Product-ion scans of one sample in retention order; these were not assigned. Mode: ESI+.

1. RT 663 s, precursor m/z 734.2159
205.160: 120 | 389.271: 168 | 395.266: 186 | 419.281: 115 | 419.309: 116 |
424.291: 182 | 438.307: 142 | 447.313: 150 | 453.310: 125 | 505.359: 137 |
511.358: 138 | 535.370: 112 | 540.870: 109 | 598.426: 105 | 651.456: 133 |
679.495: 110 | 686.834: 476 | 687.164: 999 | 687.502: 583 | 687.834: 264 |
709.502: 122 | 731.199: 124

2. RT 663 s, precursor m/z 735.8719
361.238: 25 | 371.262: 19 | 395.277: 22 | 409.790: 23 | 419.282: 31 |
447.309: 19 | 453.322: 19 | 453.814: 23 | 460.317: 18 | 467.337: 22 |
482.339: 24 | 496.354: 23 | 547.391: 19 | 598.433: 20 | 679.497: 21 |
686.831: 33 | 687.178: 83 | 687.502: 94 | 687.837: 22 | 733.257: 23 |
733.522: 17 | 735.872: 999

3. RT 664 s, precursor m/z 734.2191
89.065: 124 | 361.245: 147 | 366.247: 152 | 395.269: 138 | 419.283: 126 |
438.309: 184 | 453.322: 117 | 477.325: 118 | 482.335: 191 | 496.359: 138 |
511.363: 163 | 593.413: 129 | 621.450: 167 | 627.459: 116 | 651.459: 117 |
686.835: 680 | 687.170: 999 | 687.504: 424 | 687.840: 229 | 688.171: 171 |
709.503: 175 | 731.212: 119

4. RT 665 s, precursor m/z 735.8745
99.085: 21 | 351.250: 17 | 375.255: 18 | 419.286: 24 | 438.314: 27 |
438.806: 18 | 453.319: 25 | 467.335: 19 | 482.345: 20 | 511.368: 17 |
563.405: 22 | 598.439: 19 | 621.454: 17 | 651.463: 17 | 686.836: 55 |
687.170: 47 | 687.507: 43 | 687.842: 72 | 733.010: 25 | 733.528: 18 |
734.018: 22 | 735.875: 999

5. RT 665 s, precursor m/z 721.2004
115.083: 39 | 153.091: 38 | 157.139: 56 | 175.140: 42 | 373.263: 57 |
389.269: 45 | 431.319: 52 | 433.297: 76 | 438.313: 68 | 454.324: 40 |
467.337: 45 | 496.355: 37 | 547.396: 69 | 576.918: 40 | 665.480: 42 |
685.490: 39 | 685.976: 65 | 701.563: 49 | 701.849: 65 | 702.183: 48 |
718.526: 49 | 721.194: 999

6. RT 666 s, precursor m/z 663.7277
90.984: 223 | 158.972: 259 | 217.129: 119 | 300.686: 113 | 373.258: 110 |
379.257: 117 | 396.260: 110 | 404.336: 110 | 417.266: 113 | 431.298: 111 |
432.786: 113 | 476.324: 113 | 477.375: 114 | 489.337: 125 | 504.868: 123 |
511.374: 189 | 584.399: 136 | 608.280: 127 | 638.793: 136 | 657.463: 117 |
660.735: 111 | 663.723: 999

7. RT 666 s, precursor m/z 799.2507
177.132: 63 | 186.131: 58 | 344.257: 57 | 403.780: 60 | 405.274: 66 |
408.283: 61 | 439.302: 68 | 446.314: 91 | 453.835: 57 | 519.359: 61 |
525.880: 60 | 548.876: 77 | 551.374: 81 | 606.933: 82 | 686.815: 88 |
687.168: 79 | 687.495: 66 | 687.851: 77 | 750.215: 103 | 751.217: 80 |
753.527: 59 | 799.252: 999

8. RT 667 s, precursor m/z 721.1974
117.097: 27 | 157.133: 35 | 221.016: 27 | 351.245: 25 | 371.259: 24 |
375.257: 32 | 389.278: 31 | 402.790: 34 | 409.289: 41 | 438.310: 28 |
438.815: 27 | 447.310: 42 | 460.829: 38 | 461.325: 25 | 467.328: 30 |
496.848: 32 | 518.871: 25 | 548.379: 24 | 621.445: 25 | 665.475: 31 |
686.000: 30 | 721.196: 999

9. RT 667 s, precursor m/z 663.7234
99.083: 148 | 163.002: 148 | 305.180: 190 | 313.234: 176 | 329.255: 160 |
388.758: 152 | 397.287: 154 | 400.269: 223 | 416.669: 158 | 417.282: 283 |
418.284: 225 | 453.318: 150 | 453.805: 154 | 454.313: 154 | 497.345: 160 |
561.386: 172 | 622.776: 158 | 624.459: 181 | 626.412: 156 | 660.213: 233 |
661.476: 199 | 663.724: 999

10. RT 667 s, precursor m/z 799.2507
157.040: 52 | 157.127: 56 | 172.116: 49 | 226.990: 48 | 248.832: 55 |
259.186: 52 | 378.231: 74 | 404.979: 52 | 431.273: 52 | 489.347: 48 |
527.404: 61 | 532.873: 48 | 577.419: 75 | 621.442: 51 | 687.167: 61 |
721.192: 63 | 721.233: 57 | 735.544: 64 | 736.194: 77 | 744.861: 69 |
755.580: 78 | 799.249: 999

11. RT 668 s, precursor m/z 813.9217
99.083: 160 | 173.112: 158 | 175.047: 145 | 186.130: 154 | 210.063: 232 |
345.224: 139 | 394.253: 158 | 396.257: 277 | 438.808: 136 | 462.301: 156 |
483.322: 241 | 483.825: 143 | 570.898: 171 | 720.862: 171 | 721.635: 141 |
735.867: 353 | 736.542: 145 | 750.577: 152 | 770.594: 182 | 789.890: 147 |
810.597: 145 | 813.927: 999

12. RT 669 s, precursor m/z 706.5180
117.097: 48 | 132.993: 40 | 233.189: 47 | 380.269: 95 | 380.772: 70 |
409.288: 48 | 409.776: 49 | 438.309: 109 | 447.316: 72 | 503.345: 76 |
525.872: 43 | 554.899: 40 | 612.445: 49 | 621.460: 42 | 680.491: 44 |
681.489: 51 | 686.838: 137 | 687.177: 146 | 687.513: 107 | 687.834: 54 |
702.851: 40 | 706.520: 999

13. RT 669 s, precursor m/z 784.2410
287.196: 43 | 347.218: 42 | 389.270: 52 | 405.269: 46 | 410.301: 68 |
431.296: 54 | 468.318: 63 | 468.821: 50 | 547.392: 49 | 621.463: 43 |
665.499: 44 | 681.167: 47 | 686.835: 67 | 695.473: 48 | 721.196: 104 |
735.544: 123 | 735.876: 173 | 736.201: 158 | 736.261: 59 | 736.533: 50 |
736.870: 105 | 784.239: 999

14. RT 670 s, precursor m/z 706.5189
108.094: 22 | 186.137: 26 | 274.200: 22 | 313.212: 29 | 351.750: 25 |
380.264: 37 | 403.265: 23 | 409.285: 37 | 409.782: 29 | 438.309: 77 |
447.315: 47 | 448.318: 22 | 467.334: 59 | 505.370: 44 | 563.409: 28 |
621.449: 26 | 686.839: 44 | 687.177: 57 | 687.515: 51 | 687.837: 28 |
691.495: 22 | 706.520: 999

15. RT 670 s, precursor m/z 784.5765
79.063: 41 | 157.124: 42 | 175.042: 37 | 388.258: 36 | 391.255: 37 |
438.318: 37 | 439.805: 40 | 467.336: 46 | 525.367: 56 | 526.860: 51 |
584.413: 38 | 642.954: 43 | 651.467: 43 | 681.474: 35 | 687.173: 35 |
735.545: 63 | 735.873: 123 | 736.199: 66 | 736.552: 42 | 737.539: 71 |
759.174: 40 | 784.575: 999

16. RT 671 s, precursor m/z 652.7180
57.953: 150 | 144.082: 154 | 197.154: 144 | 255.080: 164 | 306.202: 140 |
383.247: 144 | 387.783: 182 | 388.268: 156 | 396.265: 164 | 402.786: 146 |
410.064: 146 | 416.953: 148 | 426.285: 158 | 440.308: 152 | 468.817: 178 |
474.655: 144 | 489.348: 208 | 562.913: 142 | 583.171: 150 | 649.696: 164 |
649.971: 204 | 652.719: 999

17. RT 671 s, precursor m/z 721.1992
186.132: 18 | 293.201: 14 | 344.238: 16 | 373.258: 18 | 375.258: 15 |
402.285: 14 | 402.778: 16 | 409.288: 17 | 431.305: 36 | 433.305: 22 |
438.315: 13 | 447.313: 16 | 460.329: 21 | 460.835: 16 | 467.336: 16 |
489.842: 16 | 491.336: 16 | 518.375: 17 | 518.869: 15 | 549.400: 16 |
621.447: 21 | 721.198: 999

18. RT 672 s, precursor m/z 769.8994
115.080: 75 | 223.152: 49 | 230.159: 72 | 389.268: 115 | 409.787: 63 |
425.308: 49 | 446.311: 52 | 447.334: 53 | 460.325: 90 | 461.349: 55 |
467.330: 61 | 516.373: 70 | 518.861: 51 | 534.362: 57 | 563.400: 64 |
720.869: 166 | 721.198: 131 | 721.540: 271 | 721.864: 90 | 722.192: 74 |
737.552: 61 | 769.897: 999

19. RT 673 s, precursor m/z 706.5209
117.097: 22 | 186.132: 17 | 273.206: 16 | 380.265: 15 | 380.766: 13 |
389.271: 16 | 409.288: 31 | 409.794: 15 | 438.313: 27 | 438.813: 13 |
447.320: 31 | 467.336: 22 | 467.834: 13 | 496.357: 21 | 496.848: 12 |
525.378: 19 | 525.881: 23 | 554.400: 23 | 679.498: 28 | 680.505: 16 |
687.171: 13 | 706.520: 999

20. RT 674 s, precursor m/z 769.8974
313.210: 31 | 386.261: 23 | 405.271: 34 | 417.799: 23 | 424.305: 37 |
438.300: 39 | 447.318: 56 | 460.834: 36 | 467.337: 42 | 475.332: 49 |
489.351: 29 | 505.366: 24 | 621.462: 25 | 680.512: 34 | 706.186: 44 |
706.510: 29 | 720.856: 54 | 721.192: 66 | 721.531: 94 | 721.871: 33 |
753.555: 34 | 769.897: 999

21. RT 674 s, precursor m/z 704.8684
117.099: 511 | 175.140: 448 | 186.134: 535 | 313.214: 539 | 351.241: 440 |
371.258: 494 | 380.268: 614 | 389.273: 718 | 409.289: 766 | 438.309: 646 |
438.809: 475 | 447.318: 918 | 467.335: 999 | 496.354: 625 | 496.860: 451 |
505.363: 759 | 525.377: 916 | 563.405: 516 | 583.420: 437 | 621.452: 444 |
679.495: 505 | 701.505: 431

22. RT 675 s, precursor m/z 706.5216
117.096: 20 | 175.143: 16 | 186.134: 12 | 313.216: 19 | 351.244: 14 |
380.266: 14 | 380.764: 14 | 389.272: 30 | 409.287: 35 | 409.788: 16 |
438.313: 29 | 438.812: 23 | 447.317: 23 | 467.334: 16 | 468.338: 17 |
496.352: 24 | 505.361: 18 | 554.397: 13 | 554.898: 12 | 621.450: 17 |
679.497: 23 | 706.522: 999

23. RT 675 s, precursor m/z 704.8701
99.085: 373 | 117.095: 453 | 157.111: 390 | 331.230: 381 | 380.264: 683 |
380.768: 514 | 389.274: 712 | 409.288: 621 | 409.789: 493 | 429.306: 409 |
438.312: 769 | 438.814: 554 | 447.316: 809 | 467.332: 999 | 467.834: 748 |
496.359: 496 | 496.861: 563 | 505.359: 549 | 525.378: 421 | 563.404: 458 |
621.449: 436 | 679.497: 975

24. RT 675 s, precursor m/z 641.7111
90.980: 343 | 166.109: 308 | 289.137: 313 | 353.245: 373 | 359.239: 287 |
409.290: 603 | 423.199: 287 | 445.983: 369 | 446.312: 313 | 458.331: 308 |
475.351: 399 | 481.331: 282 | 509.325: 330 | 511.353: 308 | 541.384: 352 |
551.421: 295 | 577.062: 330 | 621.428: 326 | 630.295: 300 | 638.196: 282 |
639.443: 308 | 641.713: 999

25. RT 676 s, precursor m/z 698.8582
175.144: 265 | 186.135: 265 | 342.236: 426 | 351.245: 650 | 371.257: 275 |
380.264: 409 | 389.274: 350 | 409.291: 999 | 409.792: 585 | 438.310: 652 |
438.814: 485 | 447.317: 472 | 448.324: 324 | 467.331: 500 | 467.830: 363 |
496.356: 702 | 505.360: 379 | 525.375: 312 | 525.879: 360 | 583.426: 344 |
583.930: 327 | 621.446: 268

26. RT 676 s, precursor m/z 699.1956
117.095: 551 | 157.113: 398 | 175.143: 488 | 186.135: 597 | 233.187: 366 |
291.232: 334 | 342.241: 362 | 351.248: 581 | 380.267: 555 | 380.766: 332 |
389.275: 448 | 409.292: 921 | 409.796: 494 | 429.308: 418 | 438.316: 999 |
447.316: 551 | 467.335: 686 | 496.360: 726 | 496.858: 715 | 497.362: 374 |
525.878: 673 | 554.398: 390

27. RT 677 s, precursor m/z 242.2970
100.120: 148 | 100.964: 173 | 101.120: 144 | 107.052: 104 | 116.056: 120 |
123.128: 142 | 126.978: 150 | 130.161: 128 | 133.988: 189 | 142.167: 999 |
143.170: 83 | 171.125: 91 | 184.215: 130 | 186.238: 171 | 187.084: 106 |
187.237: 112 | 190.823: 89 | 192.881: 104 | 198.231: 102 | 221.874: 93 |
225.158: 83 | 242.297: 668

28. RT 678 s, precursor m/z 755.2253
313.215: 27 | 389.277: 24 | 424.299: 33 | 438.308: 30 | 453.321: 26 |
467.833: 25 | 496.360: 33 | 505.356: 26 | 511.356: 26 | 525.377: 25 |
535.388: 26 | 641.961: 25 | 650.454: 28 | 706.183: 70 | 706.523: 118 |
706.853: 67 | 707.189: 66 | 707.519: 33 | 707.860: 25 | 720.031: 29 |
737.547: 32 | 755.225: 999

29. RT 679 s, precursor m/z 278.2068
91.058: 460 | 105.076: 620 | 115.061: 230 | 117.077: 467 | 118.079: 181 |
129.076: 214 | 141.078: 175 | 155.095: 345 | 178.087: 656 | 179.096: 457 |
190.087: 178 | 191.097: 999 | 192.101: 358 | 203.098: 527 | 204.104: 370 |
205.113: 605 | 217.114: 283 | 218.122: 587 | 219.125: 242 | 233.147: 589 |
234.150: 175 | 278.210: 265

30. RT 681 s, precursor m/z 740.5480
117.099: 97 | 175.146: 63 | 186.139: 50 | 220.042: 54 | 235.031: 50 |
255.075: 62 | 313.211: 55 | 402.285: 72 | 451.345: 54 | 460.332: 57 |
489.345: 83 | 518.882: 105 | 676.476: 54 | 679.488: 64 | 690.943: 53 |
703.499: 51 | 722.251: 57 | 728.479: 59 | 734.487: 51 | 737.295: 51 |
737.548: 54 | 740.545: 999

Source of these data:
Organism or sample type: Mus musculus
Acquired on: maXis
Treatment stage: Treatment
Treatment: HMO in drinking water
Time: day of treatment: d2
Material: feces
Method: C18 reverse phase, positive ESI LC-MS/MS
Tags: Metabolomics
MassIVE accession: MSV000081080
